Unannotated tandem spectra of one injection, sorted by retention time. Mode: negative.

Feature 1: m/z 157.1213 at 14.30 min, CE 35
mz 61.895; relInt 13
mz 61.982; relInt 12
mz 74.992; relInt 83
mz 78.957; relInt 58
mz 90.969; relInt 999
mz 90.992; relInt 21
mz 134.971; relInt 20
mz 147.827; relInt 15
mz 157.121; relInt 721

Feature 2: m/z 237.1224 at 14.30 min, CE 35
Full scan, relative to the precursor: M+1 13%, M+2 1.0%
mz 61.987; relInt 38
mz 78.957; relInt 60
mz 94.979; relInt 25
mz 166.053; relInt 176
mz 193.132; relInt 126
mz 218.910; relInt 29
mz 237.122; relInt 999

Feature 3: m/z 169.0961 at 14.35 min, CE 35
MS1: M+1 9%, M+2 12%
mz 58.933; relInt 49
mz 71.012; relInt 56
mz 74.951; relInt 49
mz 78.957; relInt 301
mz 97.869; relInt 59
mz 125.095; relInt 159
mz 142.121; relInt 100
mz 169.096; relInt 999

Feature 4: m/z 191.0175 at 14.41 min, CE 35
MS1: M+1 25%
mz 51.910; relInt 37
mz 57.033; relInt 82
mz 71.012; relInt 59
mz 85.028; relInt 339
mz 87.007; relInt 965
mz 88.010; relInt 63
mz 111.007; relInt 999
mz 112.010; relInt 165
mz 129.017; relInt 72
mz 164.937; relInt 95

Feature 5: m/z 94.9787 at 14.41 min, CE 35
mz 76.968; relInt 999
mz 76.989; relInt 10
mz 94.979; relInt 780

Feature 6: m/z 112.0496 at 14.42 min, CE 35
mz 64.000; relInt 45
mz 65.098; relInt 37
mz 68.994; relInt 414
mz 112.050; relInt 999

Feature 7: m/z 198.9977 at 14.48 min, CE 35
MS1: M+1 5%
mz 58.992; relInt 206
mz 68.994; relInt 260
mz 78.957; relInt 41
mz 128.956; relInt 17
mz 128.995; relInt 999
mz 130.990; relInt 26
mz 132.982; relInt 19
mz 146.985; relInt 155
mz 154.958; relInt 69
mz 158.984; relInt 15
mz 172.974; relInt 22
mz 176.940; relInt 49
mz 180.941; relInt 20
mz 180.955; relInt 23

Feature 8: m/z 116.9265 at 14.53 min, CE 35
mz 59.012; relInt 7
mz 60.991; relInt 125
mz 72.968; relInt 40
mz 73.028; relInt 65
mz 74.992; relInt 12
mz 99.007; relInt 11
mz 99.924; relInt 175
mz 116.927; relInt 999

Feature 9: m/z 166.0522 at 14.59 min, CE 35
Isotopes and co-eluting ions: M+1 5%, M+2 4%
mz 60.991; relInt 10
mz 68.994; relInt 107
mz 79.955; relInt 384
mz 80.963; relInt 37
mz 122.031; relInt 8
mz 122.965; relInt 51
mz 140.976; relInt 34
mz 166.052; relInt 999

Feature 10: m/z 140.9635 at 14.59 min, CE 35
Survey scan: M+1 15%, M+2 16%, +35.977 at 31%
mz 56.994; relInt 45
mz 74.992; relInt 999
mz 75.993; relInt 70
mz 79.023; relInt 12
mz 105.906; relInt 14
mz 113.926; relInt 16
mz 117.038; relInt 21
mz 122.896; relInt 15
mz 126.853; relInt 14
mz 140.963; relInt 24

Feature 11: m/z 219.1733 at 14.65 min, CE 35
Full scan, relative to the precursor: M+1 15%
mz 78.957; relInt 7
mz 219.173; relInt 999

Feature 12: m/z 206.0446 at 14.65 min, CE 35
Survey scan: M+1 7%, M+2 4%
mz 56.994; relInt 36
mz 74.992; relInt 97
mz 79.956; relInt 74
mz 140.963; relInt 54
mz 144.109; relInt 18
mz 158.974; relInt 26
mz 165.994; relInt 22
mz 166.052; relInt 999
mz 181.046; relInt 19
mz 188.937; relInt 53

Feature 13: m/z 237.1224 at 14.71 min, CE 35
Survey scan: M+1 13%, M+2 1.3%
mz 54.024; relInt 21
mz 61.987; relInt 46
mz 78.957; relInt 54
mz 84.866; relInt 20
mz 166.052; relInt 226
mz 174.101; relInt 20
mz 174.204; relInt 24
mz 193.133; relInt 146
mz 218.909; relInt 45
mz 237.122; relInt 999

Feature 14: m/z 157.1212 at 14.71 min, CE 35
mz 74.992; relInt 92
mz 75.992; relInt 19
mz 77.876; relInt 13
mz 78.957; relInt 25
mz 83.108; relInt 13
mz 90.947; relInt 16
mz 90.969; relInt 999
mz 93.122; relInt 17
mz 113.059; relInt 57
mz 133.016; relInt 28
mz 134.971; relInt 15
mz 157.121; relInt 674

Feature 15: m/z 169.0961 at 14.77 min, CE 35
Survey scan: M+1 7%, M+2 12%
mz 73.061; relInt 70
mz 114.884; relInt 68
mz 125.095; relInt 84
mz 142.122; relInt 92
mz 169.096; relInt 999

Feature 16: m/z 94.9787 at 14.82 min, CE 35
mz 76.968; relInt 999
mz 94.979; relInt 809

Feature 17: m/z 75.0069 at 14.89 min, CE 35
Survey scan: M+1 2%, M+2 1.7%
mz 51.649; relInt 19
mz 54.964; relInt 17
mz 58.736; relInt 18
mz 65.287; relInt 18
mz 68.710; relInt 23
mz 72.848; relInt 20
mz 72.991; relInt 48
mz 73.027; relInt 35
mz 75.007; relInt 999

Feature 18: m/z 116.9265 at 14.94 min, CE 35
mz 59.012; relInt 11
mz 60.991; relInt 112
mz 71.012; relInt 6
mz 72.968; relInt 44
mz 73.028; relInt 86
mz 74.992; relInt 17
mz 85.966; relInt 6
mz 92.125; relInt 7
mz 99.924; relInt 157
mz 110.109; relInt 6
mz 116.926; relInt 999

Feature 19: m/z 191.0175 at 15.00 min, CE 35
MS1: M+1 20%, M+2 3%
mz 57.033; relInt 61
mz 71.012; relInt 86
mz 73.028; relInt 64
mz 85.028; relInt 316
mz 87.007; relInt 999
mz 88.010; relInt 61
mz 110.909; relInt 56
mz 111.007; relInt 921
mz 112.010; relInt 99
mz 115.961; relInt 67
mz 129.018; relInt 133
mz 164.938; relInt 210

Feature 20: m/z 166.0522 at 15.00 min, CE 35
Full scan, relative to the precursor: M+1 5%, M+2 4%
mz 56.994; relInt 5
mz 60.991; relInt 15
mz 68.994; relInt 98
mz 79.935; relInt 6
mz 79.955; relInt 347
mz 80.963; relInt 26
mz 122.031; relInt 7
mz 122.965; relInt 43
mz 140.976; relInt 22
mz 166.052; relInt 999

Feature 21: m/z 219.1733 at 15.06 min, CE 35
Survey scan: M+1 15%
mz 78.957; relInt 5
mz 219.173; relInt 999

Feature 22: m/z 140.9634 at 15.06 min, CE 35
mz 51.910; relInt 15
mz 56.994; relInt 40
mz 60.991; relInt 23
mz 61.927; relInt 15
mz 65.059; relInt 17
mz 74.992; relInt 999
mz 75.993; relInt 50
mz 117.039; relInt 25
mz 122.965; relInt 20
mz 140.963; relInt 41

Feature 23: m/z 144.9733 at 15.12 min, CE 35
mz 56.994; relInt 999
mz 60.991; relInt 145
mz 71.048; relInt 95
mz 83.048; relInt 109
mz 99.041; relInt 87
mz 100.924; relInt 100
mz 100.984; relInt 211
mz 101.059; relInt 226

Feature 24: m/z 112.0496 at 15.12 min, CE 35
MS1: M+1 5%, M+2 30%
mz 62.592; relInt 39
mz 68.994; relInt 300
mz 69.548; relInt 44
mz 105.509; relInt 48
mz 112.050; relInt 999

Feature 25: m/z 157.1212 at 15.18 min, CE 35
mz 74.992; relInt 93
mz 78.957; relInt 45
mz 90.969; relInt 999
mz 113.059; relInt 37
mz 134.971; relInt 28
mz 157.121; relInt 774

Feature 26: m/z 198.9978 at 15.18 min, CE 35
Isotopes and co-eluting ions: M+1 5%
mz 58.992; relInt 241
mz 68.994; relInt 276
mz 74.992; relInt 18
mz 78.957; relInt 16
mz 108.852; relInt 13
mz 128.960; relInt 14
mz 128.995; relInt 999
mz 129.034; relInt 16
mz 146.985; relInt 143
mz 147.829; relInt 12
mz 154.958; relInt 77
mz 172.975; relInt 17
mz 176.940; relInt 39
mz 180.954; relInt 15

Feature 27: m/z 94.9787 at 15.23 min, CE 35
mz 76.968; relInt 999
mz 94.979; relInt 772

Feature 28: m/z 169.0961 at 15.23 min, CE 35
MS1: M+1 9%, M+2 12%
mz 71.012; relInt 111
mz 78.072; relInt 51
mz 125.095; relInt 208
mz 128.028; relInt 58
mz 142.122; relInt 86
mz 169.096; relInt 999

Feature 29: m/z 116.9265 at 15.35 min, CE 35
mz 50.054; relInt 6
mz 59.012; relInt 12
mz 59.919; relInt 7
mz 60.991; relInt 130
mz 72.968; relInt 48
mz 73.028; relInt 96
mz 74.992; relInt 26
mz 76.056; relInt 7
mz 99.924; relInt 179
mz 116.926; relInt 999

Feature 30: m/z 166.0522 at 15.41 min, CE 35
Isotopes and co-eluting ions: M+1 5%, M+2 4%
mz 60.991; relInt 14
mz 68.994; relInt 91
mz 79.955; relInt 347
mz 79.976; relInt 5
mz 80.963; relInt 31
mz 122.031; relInt 8
mz 122.966; relInt 42
mz 140.976; relInt 32
mz 166.052; relInt 999

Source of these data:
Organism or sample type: Mus musculus
Acquired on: Thermo Q Exactive Orbitrap
Sample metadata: health: normal pregnancy (euglycemic); treatment: 13C-glucose infusion of dam for 3 hours; material: fetal brain; genotype: wild type dam; time: embryonic day 18
Project: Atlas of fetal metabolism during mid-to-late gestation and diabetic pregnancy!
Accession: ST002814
